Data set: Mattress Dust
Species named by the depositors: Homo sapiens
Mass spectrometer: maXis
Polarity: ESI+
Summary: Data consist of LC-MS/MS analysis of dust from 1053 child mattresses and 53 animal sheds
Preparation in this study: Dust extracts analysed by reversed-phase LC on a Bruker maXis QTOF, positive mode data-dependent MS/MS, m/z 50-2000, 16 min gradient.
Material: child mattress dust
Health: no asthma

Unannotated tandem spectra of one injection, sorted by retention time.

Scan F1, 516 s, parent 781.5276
[781.528,100%]

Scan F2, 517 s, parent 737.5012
[133.084,1%]; [737.501,100%]

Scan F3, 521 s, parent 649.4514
[649.371,1%]; [649.450,100%]; [649.922,1%]

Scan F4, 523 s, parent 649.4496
[649.449,100%]

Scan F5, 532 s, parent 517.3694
[144.081,3%]; [517.369,100%]

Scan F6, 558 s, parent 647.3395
[527.390,7%]; [647.340,100%]

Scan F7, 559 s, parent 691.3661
[571.420,6%]; [591.437,3%]; [691.367,100%]

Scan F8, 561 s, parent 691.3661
[571.420,5%]; [691.367,100%]

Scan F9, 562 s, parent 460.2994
[133.083,15%]; [177.112,11%]; [377.207,10%]; [460.297,100%]

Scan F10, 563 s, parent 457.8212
[133.086,100%]; [144.078,63%]; [166.090,55%]; [177.109,66%]; [437.233,79%]

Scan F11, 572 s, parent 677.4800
[677.480,100%]

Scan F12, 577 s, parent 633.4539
[144.076,1%]; [633.454,100%]

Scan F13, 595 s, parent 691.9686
[133.084,100%]; [144.076,61%]; [155.181,34%]; [166.087,33%]; [177.111,75%]; [210.118,37%]
[333.186,41%]; [377.209,34%]; [421.243,33%]; [690.093,44%]

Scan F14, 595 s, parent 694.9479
[133.086,13%]; [144.076,12%]; [177.115,9%]; [188.102,7%]; [692.496,10%]; [694.950,100%]

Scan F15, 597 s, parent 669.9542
[133.086,100%]; [144.077,66%]; [166.088,41%]; [177.111,29%]; [188.102,23%]; [333.184,30%]
[377.215,55%]

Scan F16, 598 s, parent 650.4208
[144.078,7%]; [166.086,5%]; [177.112,5%]; [333.184,5%]; [377.216,4%]; [647.471,26%]
[648.473,12%]; [650.420,100%]

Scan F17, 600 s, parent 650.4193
[133.086,5%]; [144.077,6%]; [177.111,13%]; [333.180,7%]; [377.209,7%]; [647.468,27%]
[648.470,18%]; [650.422,100%]

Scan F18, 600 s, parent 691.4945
[177.108,6%]; [691.495,100%]

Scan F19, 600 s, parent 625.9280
[117.096,23%]; [133.085,80%]; [144.077,56%]; [166.088,58%]; [177.112,100%]; [178.118,21%]
[188.099,23%]; [221.139,43%]; [283.262,46%]; [333.187,25%]; [377.211,21%]

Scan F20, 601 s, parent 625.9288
[133.085,73%]; [144.076,41%]; [155.103,23%]; [166.088,22%]; [177.111,47%]; [178.119,25%]
[188.095,21%]; [283.261,100%]; [284.264,26%]; [333.182,24%]; [377.212,33%]; [378.225,21%]
[421.248,19%]; [471.328,21%]; [507.282,18%]

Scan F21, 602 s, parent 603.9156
[133.085,100%]; [144.076,53%]; [146.096,22%]; [155.100,26%]; [166.086,70%]; [177.112,56%]
[199.092,21%]; [210.111,21%]; [221.137,27%]; [289.160,31%]; [333.190,31%]; [377.216,21%]
[421.236,31%]; [435.211,20%]; [601.391,58%]

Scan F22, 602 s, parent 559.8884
[133.085,51%]; [177.111,53%]; [557.363,100%]; [558.366,64%]

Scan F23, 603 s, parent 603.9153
[133.086,100%]; [134.088,54%]; [144.076,31%]; [166.090,44%]; [177.113,80%]; [188.100,43%]
[221.135,29%]; [265.163,48%]; [289.161,39%]; [333.185,29%]; [377.213,32%]; [419.226,31%]
[421.247,31%]; [471.329,29%]; [507.285,44%]

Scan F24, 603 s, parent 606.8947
[221.131,9%]; [603.443,54%]; [604.446,95%]; [606.897,100%]

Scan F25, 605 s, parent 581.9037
[133.085,32%]; [144.077,29%]; [177.111,19%]; [188.104,9%]; [283.263,100%]; [284.263,17%]
[311.292,13%]; [333.186,14%]; [368.355,14%]; [377.211,28%]; [378.225,9%]; [421.230,12%]
[551.292,11%]; [569.309,13%]

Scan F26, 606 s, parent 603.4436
[601.396,4%]; [603.444,100%]

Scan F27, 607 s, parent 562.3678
[166.087,3%]; [177.110,4%]; [377.214,4%]; [421.235,3%]; [559.418,100%]; [560.421,72%]
[562.368,78%]

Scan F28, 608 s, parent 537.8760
[133.086,45%]; [144.076,49%]; [155.098,61%]; [166.089,56%]; [177.112,78%]; [283.264,100%]
[284.259,47%]; [333.185,40%]; [377.207,49%]; [525.290,62%]

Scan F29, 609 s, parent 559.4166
[559.415,100%]

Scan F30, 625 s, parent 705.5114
[705.509,100%]

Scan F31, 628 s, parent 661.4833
[661.485,100%]

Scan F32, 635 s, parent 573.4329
[571.419,3%]; [573.433,100%]

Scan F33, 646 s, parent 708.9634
[144.077,6%]; [166.087,8%]; [188.102,11%]; [708.962,100%]

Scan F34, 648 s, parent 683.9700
[133.086,60%]; [144.076,100%]; [166.090,97%]; [177.112,59%]; [221.136,36%]; [333.188,27%]
[377.208,36%]; [455.320,31%]

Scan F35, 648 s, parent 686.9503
[133.085,13%]; [144.076,14%]; [177.113,11%]; [333.184,5%]; [686.950,100%]

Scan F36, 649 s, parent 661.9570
[133.085,100%]; [144.074,81%]; [166.087,95%]; [177.113,79%]; [188.102,75%]; [210.115,44%]
[221.138,47%]; [333.189,75%]; [377.210,48%]; [455.344,65%]

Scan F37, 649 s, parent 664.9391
[133.086,5%]; [144.075,6%]; [166.088,8%]; [177.112,9%]; [188.099,4%]; [221.136,4%]
[289.160,4%]; [377.211,4%]; [664.939,100%]

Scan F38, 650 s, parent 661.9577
[102.071,22%]; [117.091,21%]; [124.081,22%]; [133.086,52%]; [144.075,76%]; [166.091,39%]
[177.111,65%]; [188.103,67%]; [221.136,29%]; [333.186,30%]; [334.185,20%]; [377.211,43%]
[659.471,100%]

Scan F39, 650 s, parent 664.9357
[133.087,11%]; [144.074,6%]; [177.114,8%]; [188.103,11%]; [210.113,6%]; [377.206,7%]
[419.219,5%]; [664.938,100%]

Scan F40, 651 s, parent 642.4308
[133.086,9%]; [144.077,4%]; [166.090,4%]; [177.112,4%]; [188.101,7%]; [210.118,6%]
[221.139,4%]; [289.157,3%]; [333.188,3%]; [377.219,6%]; [465.267,3%]; [471.317,3%]
[642.421,100%]
